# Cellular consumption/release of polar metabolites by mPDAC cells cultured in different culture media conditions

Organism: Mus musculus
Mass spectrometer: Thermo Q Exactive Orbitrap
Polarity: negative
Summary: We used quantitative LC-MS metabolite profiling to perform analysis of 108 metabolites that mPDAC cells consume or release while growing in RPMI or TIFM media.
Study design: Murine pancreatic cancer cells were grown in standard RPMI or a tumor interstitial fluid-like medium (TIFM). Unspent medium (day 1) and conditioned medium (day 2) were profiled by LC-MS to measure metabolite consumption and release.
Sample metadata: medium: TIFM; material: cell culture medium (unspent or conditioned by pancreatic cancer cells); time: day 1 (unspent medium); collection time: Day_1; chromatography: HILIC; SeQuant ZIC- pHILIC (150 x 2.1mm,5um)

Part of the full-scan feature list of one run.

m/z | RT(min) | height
159.484 | 0.11 | 3.0e4
334.953 | 0.13 | 2.2e4
94.985 | 0.23 | 2.6e4
141.925 | 0.32 | 2.8e4
159.477 | 0.34 | 2.8e4
115.004 | 0.36 | 3.5e4
423.950 | 0.38 | 2.7e4
159.485 | 0.46 | 3.1e4
115.005 | 0.50 | 2.9e4
423.925 | 0.50 | 2.6e4
115.005 | 0.62 | 3.8e4
99.021 | 0.62 | 2.0e4
136.045 | 0.64 | 3.4e4
423.939 | 0.66 | 3.4e4
141.925 | 0.68 | 3.1e4
159.478 | 0.74 | 3.3e4
637.899 | 0.74 | 2.6e4
105.937 | 0.76 | 3.3e4
162.962 | 0.76 | 2.6e4
76.971 | 0.88 | 1.0e5
159.479 | 0.92 | 2.7e4
141.925 | 0.94 | 3.9e4
423.942 | 1.04 | 3.3e4
423.912 | 1.11 | 2.7e4
187.907 | 1.13 | 2.4e4
141.925 | 1.15 | 2.9e4
252.886 | 1.19 | 5.4e4
254.884 | 1.21 | 5.7e4
94.979 | 1.21 | 2.4e4
159.484 | 1.21 | 2.3e4
637.926 | 1.23 | 2.3e4
162.962 | 1.29 | 2.5e4
277.966 | 1.37 | 3.0e4
159.479 | 1.39 | 2.6e4
85.005 | 1.39 | 2.2e4
337.901 | 1.39 | 2.2e4
154.949 | 1.41 | 3.3e4
637.905 | 1.41 | 2.2e4
423.933 | 1.43 | 2.1e4
174.956 | 1.49 | 3.9e4
414.879 | 1.49 | 2.0e4
115.004 | 1.51 | 3.9e4
104.004 | 1.51 | 2.3e4
423.919 | 1.51 | 2.3e4
159.486 | 1.53 | 2.3e4
167.059 | 1.53 | 2.2e4
123.057 | 1.55 | 2.0e4
76.971 | 1.57 | 1.1e5
137.942 | 1.59 | 2.1e4
159.478 | 1.63 | 2.4e4
423.961 | 1.65 | 2.6e4
136.045 | 1.65 | 2.5e4
411.093 | 1.67 | 4.7e4
485.137 | 1.67 | 2.6e4
115.005 | 1.69 | 4.2e4
182.962 | 1.69 | 3.6e4
94.978 | 1.69 | 3.4e4
140.979 | 1.69 | 2.0e4
208.936 | 1.71 | 4.7e4
499.153 | 1.73 | 2.8e4
121.030 | 1.73 | 2.2e4
140.920 | 1.75 | 3.1e4
142.918 | 1.75 | 2.6e4
201.115 | 1.75 | 2.0e4
85.013 | 1.77 | 2.3e4
124.008 | 1.79 | 1.4e5
152.003 | 1.79 | 5.0e4
127.012 | 1.79 | 3.0e4
287.145 | 1.79 | 3.0e4
881.679 | 1.81 | 2.2e5
785.646 | 1.81 | 1.4e5
824.648 | 1.81 | 1.3e5
132.869 | 1.81 | 4.2e4
787.662 | 1.83 | 1.7e5
796.627 | 1.83 | 1.6e5
904.696 | 1.83 | 1.2e5
807.678 | 1.83 | 7.3e4
800.657 | 1.83 | 6.6e4
752.645 | 1.85 | 1.4e5
857.687 | 1.85 | 1.4e5
401.313 | 1.85 | 1.3e5
775.627 | 1.85 | 1.3e5
395.248 | 1.85 | 1.1e5
316.184 | 1.85 | 1.0e5
873.710 | 1.85 | 9.3e4
159.422 | 1.85 | 7.6e4
313.081 | 1.85 | 6.9e4
878.690 | 1.87 | 2.2e5
238.130 | 1.87 | 1.2e5
239.061 | 1.87 | 1.1e5
211.099 | 1.87 | 9.6e4
479.289 | 1.87 | 9.6e4
809.693 | 1.87 | 8.5e4
465.293 | 1.87 | 8.3e4
797.637 | 1.89 | 1.9e5
875.670 | 1.89 | 1.8e5
334.950 | 1.89 | 1.3e5
270.254 | 1.89 | 1.2e5
874.660 | 1.89 | 1.2e5
85.251 | 1.89 | 9.1e4
820.581 | 1.89 | 6.7e4
86.407 | 1.89 | 6.6e4
98.832 | 1.91 | 1.7e5
712.586 | 1.91 | 1.6e5
70.818 | 1.91 | 1.6e5
463.975 | 1.91 | 1.6e5
115.996 | 1.91 | 1.6e5
188.417 | 1.91 | 1.5e5
210.349 | 1.91 | 1.2e5
74.229 | 1.91 | 1.2e5
168.752 | 1.91 | 1.0e5
798.440 | 1.91 | 9.2e4
211.733 | 1.91 | 8.8e4
205.875 | 1.91 | 8.2e4
94.774 | 1.91 | 7.0e4
93.007 | 1.91 | 6.7e4
371.283 | 1.93 | 2.2e5
313.167 | 1.93 | 1.8e5
367.235 | 1.93 | 1.8e5
76.971 | 1.93 | 1.8e5
755.664 | 1.93 | 1.8e5
355.269 | 1.93 | 1.6e5
751.633 | 1.93 | 1.4e5
611.495 | 1.93 | 1.3e5
192.244 | 1.93 | 1.1e5
469.735 | 1.93 | 1.1e5
350.365 | 1.93 | 1.1e5
385.318 | 1.93 | 9.8e4
146.693 | 1.93 | 9.6e4
121.884 | 1.93 | 9.6e4
115.602 | 1.93 | 9.1e4
134.896 | 1.93 | 8.9e4
421.303 | 1.93 | 8.8e4
337.208 | 1.93 | 8.7e4
104.414 | 1.93 | 8.6e4
74.843 | 1.93 | 8.6e4
74.247 | 1.93 | 8.3e4
130.846 | 1.93 | 8.2e4
109.239 | 1.93 | 7.9e4
99.419 | 1.93 | 7.7e4
97.989 | 1.93 | 6.4e4
722.606 | 1.95 | 1.7e5
255.192 | 1.95 | 1.6e5
523.376 | 1.95 | 1.6e5
159.424 | 1.95 | 1.5e5
334.979 | 1.95 | 1.5e5
890.743 | 1.95 | 1.5e5
165.042 | 1.95 | 1.3e5
340.995 | 1.95 | 1.2e5
294.404 | 1.95 | 1.2e5
464.243 | 1.95 | 1.1e5
261.056 | 1.95 | 1.1e5
320.558 | 1.95 | 1.1e5
206.074 | 1.95 | 1.1e5
98.827 | 1.95 | 1.0e5
184.704 | 1.95 | 1.0e5
92.471 | 1.95 | 1.0e5
780.667 | 1.95 | 1.0e5
264.922 | 1.95 | 9.2e4
294.277 | 1.95 | 9.0e4
144.137 | 1.95 | 8.9e4
107.594 | 1.95 | 8.7e4
401.204 | 1.95 | 8.6e4
193.543 | 1.95 | 8.6e4
109.795 | 1.95 | 8.6e4
85.206 | 1.95 | 8.3e4
86.409 | 1.95 | 8.2e4
158.590 | 1.95 | 8.2e4
128.692 | 1.95 | 7.9e4
260.934 | 1.95 | 7.7e4
78.090 | 1.95 | 6.8e4
159.487 | 1.95 | 6.7e4
85.185 | 1.95 | 6.5e4
150.205 | 1.95 | 6.3e4
741.614 | 1.97 | 2.1e5
457.230 | 1.97 | 1.7e5
662.395 | 1.97 | 1.7e5
301.241 | 1.97 | 1.6e5
197.029 | 1.97 | 1.6e5
797.737 | 1.97 | 1.4e5
715.617 | 1.97 | 1.4e5
250.850 | 1.97 | 1.2e5
159.542 | 1.97 | 1.2e5
136.087 | 1.97 | 1.1e5
97.521 | 1.97 | 1.1e5
152.924 | 1.97 | 1.0e5
906.711 | 1.97 | 1.0e5
121.235 | 1.97 | 9.9e4
232.614 | 1.97 | 9.8e4
133.056 | 1.97 | 9.6e4
271.321 | 1.97 | 9.5e4
411.493 | 1.97 | 9.4e4
390.290 | 1.97 | 9.0e4
73.602 | 1.97 | 8.5e4
206.248 | 1.97 | 8.3e4
82.637 | 1.97 | 8.2e4
88.762 | 1.97 | 8.2e4
167.059 | 1.97 | 7.9e4
158.588 | 1.97 | 7.7e4
176.458 | 1.97 | 7.5e4
